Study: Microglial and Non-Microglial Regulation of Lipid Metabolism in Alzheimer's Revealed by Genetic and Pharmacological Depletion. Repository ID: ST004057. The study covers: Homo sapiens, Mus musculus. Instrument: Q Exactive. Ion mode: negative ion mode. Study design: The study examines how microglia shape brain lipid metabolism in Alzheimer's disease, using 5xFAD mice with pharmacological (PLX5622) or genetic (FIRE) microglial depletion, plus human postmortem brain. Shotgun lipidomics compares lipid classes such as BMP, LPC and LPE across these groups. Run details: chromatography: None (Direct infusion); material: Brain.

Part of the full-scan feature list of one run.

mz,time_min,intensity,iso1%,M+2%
604.513,2.49,3.0e4,-,-
858.654,2.49,2.9e4,-,-
751.426,2.49,2.9e4,-,-
528.306,2.49,2.8e4,-,-
524.296,2.49,2.8e4,-,-
807.570,2.49,2.7e4,-,-
847.502,2.49,2.6e4,-,-
621.286,2.49,2.5e4,-,-
702.542,2.49,2.5e4,-,-
877.669,2.49,2.4e4,-,-
532.296,2.49,2.4e4,-,-
655.505,2.49,2.1e4,-,-
851.610,2.55,2.7e3,-,-
569.440,2.56,8.3e3,-,-
781.512,2.56,7.9e3,-,-
847.640,2.56,1.2e5,-,-
810.520,2.56,1.1e5,49,26
846.637,2.56,1.1e5,-,-
786.523,2.56,1.1e5,44,-
849.637,2.56,1.1e5,48,24
726.540,2.56,1.0e5,48,-
700.525,2.56,1.0e5,32,-
728.556,2.56,9.9e4,42,-
878.598,2.56,9.7e4,45,11
837.619,2.56,9.7e4,-,-
659.535,2.56,9.6e4,-,-
838.555,2.56,9.5e4,57,-
744.431,2.56,9.4e4,44,-
868.558,2.56,9.4e4,54,29
806.543,2.56,8.9e4,-,-
778.556,2.56,8.7e4,-,-
883.530,2.56,8.6e4,43,-
906.630,2.56,8.6e4,67,-
848.493,2.56,8.5e4,-,-
857.514,2.56,8.4e4,-,-
782.486,2.56,7.9e4,38,-
744.551,2.56,7.5e4,45,-
798.480,2.56,7.4e4,50,32
716.520,2.56,7.0e4,42,-
766.513,2.56,7.0e4,40,-
742.535,2.56,6.8e4,49,-
862.604,2.56,6.6e4,-,-
904.614,2.56,6.3e4,60,-
736.390,2.56,6.2e4,42,-
766.393,2.56,6.1e4,51,-
862.632,2.56,5.8e4,-,-
764.518,2.56,5.7e4,56,-
524.275,2.56,5.4e4,-,-
736.502,2.56,5.3e4,51,94
764.533,2.56,5.0e4,-,-
808.499,2.56,5.0e4,70,-
893.486,2.56,4.8e4,-,-
760.510,2.56,4.8e4,-,-
762.518,2.56,4.8e4,45,-
780.527,2.56,4.7e4,66,48
820.929,2.56,4.7e4,-,-
763.549,2.56,4.6e4,-,-
882.527,2.56,4.5e4,-,-
830.519,2.56,4.3e4,39,30
825.498,2.56,4.1e4,-,-
681.471,2.56,4.1e4,-,-
799.559,2.56,4.1e4,-,-
816.571,2.56,4.0e4,-,-
631.504,2.56,3.9e4,-,-
657.520,2.56,3.9e4,-,-
819.628,2.56,3.9e4,-,-
855.501,2.56,3.9e4,-,-
847.559,2.56,3.8e4,-,-
830.543,2.56,3.8e4,52,-
807.591,2.56,3.7e4,-,-
866.542,2.56,3.7e4,-,-
758.485,2.56,3.7e4,-,-
754.571,2.56,3.6e4,62,-
544.314,2.56,3.6e4,31,-
793.595,2.56,3.6e4,-,-
823.523,2.56,3.6e4,-,-
752.496,2.56,3.4e4,45,26
876.525,2.56,3.4e4,-,-
837.637,2.56,3.4e4,-,-
800.496,2.56,3.3e4,48,-
858.618,2.56,3.3e4,-,-
763.565,2.56,3.3e4,-,-
814.550,2.56,3.1e4,-,-
779.575,2.56,3.1e4,-,-
968.939,2.56,3.1e4,-,-
756.588,2.56,3.0e4,-,-
627.376,2.56,2.9e4,-,-
892.577,2.56,2.9e4,-,-
530.299,2.56,2.9e4,-,-
849.656,2.56,2.9e4,-,-
785.504,2.56,2.6e4,-,-
902.598,2.56,2.5e4,-,-
876.665,2.56,2.4e4,-,-
865.498,2.56,2.3e4,-,-
737.486,2.56,2.2e4,-,-
970.916,2.56,2.0e4,-,-
737.533,2.56,2.0e4,-,-
775.484,2.56,1.9e4,-,-
709.454,2.56,1.8e4,-,-
916.506,2.56,1.8e4,-,-
926.928,2.56,1.8e4,-,-
909.545,2.56,1.8e4,-,-
839.636,2.56,1.7e4,-,-
793.555,2.56,1.6e4,-,-
820.849,2.56,1.6e4,-,-
856.518,2.56,1.6e4,-,-
781.474,2.56,1.6e4,-,-
976.925,2.56,1.5e4,-,-
936.915,2.56,1.5e4,-,-
874.650,2.56,1.3e4,-,-
904.514,2.56,1.1e4,-,-
754.512,2.56,1.1e4,-,-
776.477,2.56,1.1e4,-,-
776.939,2.56,1.0e4,-,-
524.296,2.56,9.7e3,-,-
811.542,2.56,8.2e3,-,-
920.609,2.58,3.4e4,-,-
789.523,2.58,2.8e4,-,-
820.462,2.58,2.4e4,-,-
921.925,2.58,1.6e4,-,-
855.520,2.58,1.5e4,-,-
720.936,2.60,2.4e4,-,-
780.512,2.60,2.4e4,-,-
992.919,2.60,2.2e4,-,-
810.539,2.60,1.9e4,-,-
886.919,2.60,1.7e4,-,-
759.489,2.60,1.7e4,-,-
781.558,2.60,1.4e4,-,-
845.606,2.60,8.8e3,-,-
523.228,2.60,7.4e3,-,-
631.541,2.60,7.2e3,-,-
558.403,2.61,1.1e4,-,-
911.464,2.61,6.7e3,-,-
788.521,2.63,9.1e4,-,-
769.393,2.63,2.1e4,-,-
577.448,2.65,2.1e4,-,-
834.568,2.65,1.8e4,-,-
829.514,2.65,1.7e4,-,-
783.490,2.65,1.6e4,-,-
820.603,2.65,1.6e4,-,-
848.517,2.65,1.2e4,-,-
626.526,2.65,1.2e4,-,-
917.511,2.65,1.1e4,-,-
680.573,2.65,1.1e4,-,-
743.540,2.67,6.3e4,-,-
789.525,2.67,4.9e4,-,-
689.483,2.67,2.4e4,-,-
724.430,2.67,2.0e4,-,-
770.566,2.67,1.9e4,-,-
758.567,2.67,1.5e4,-,-
988.926,2.67,1.1e4,-,-
654.557,2.67,9.8e3,-,-
764.520,2.69,1.0e5,-,-
729.560,2.69,1.0e5,-,-
727.545,2.69,1.0e5,-,-
701.529,2.69,8.8e4,-,-
754.573,2.69,7.6e4,47,-
717.524,2.69,6.0e4,28,-
756.589,2.69,5.8e4,-,-
780.516,2.69,4.2e4,-,-
739.508,2.69,3.7e4,-,-
806.567,2.69,3.3e4,-,-
782.564,2.69,2.9e4,-,-
826.578,2.69,2.8e4,-,-
793.547,2.69,1.9e4,-,-
732.552,2.69,1.3e4,-,-
851.610,2.69,1.0e4,-,-
579.257,2.69,8.2e3,-,-
507.198,2.69,7.6e3,-,-
788.522,2.70,1.2e5,-,-
798.554,2.70,1.2e5,-,-
745.436,2.70,6.9e4,-,-
500.960,2.70,6.2e4,-,-
752.549,2.70,3.7e4,-,-
642.943,2.70,3.4e4,-,-
872.517,2.70,3.3e4,52,-
902.517,2.70,3.1e4,-,-
830.482,2.70,2.8e4,-,-
884.445,2.70,2.2e4,-,-
725.935,2.70,1.8e4,-,-
545.318,2.70,1.7e4,-,-
535.231,2.70,1.5e4,-,-
879.522,2.70,1.4e4,-,-
911.464,2.70,1.4e4,-,-
760.947,2.70,1.3e4,-,-
538.268,2.70,1.3e4,-,-
862.632,2.74,1.3e5,-,-
846.554,2.74,1.0e5,-,-
836.633,2.74,1.0e5,-,-
820.929,2.74,9.3e4,-,-
869.562,2.74,9.0e4,-,-
784.501,2.74,8.9e4,-,-
754.938,2.74,8.4e4,-,-
779.575,2.74,7.1e4,-,-
968.939,2.74,6.8e4,-,-
661.531,2.74,5.6e4,-,-
767.396,2.74,5.2e4,-,-
781.532,2.74,5.2e4,-,-
720.937,2.74,5.1e4,-,-
793.532,2.74,5.0e4,-,-
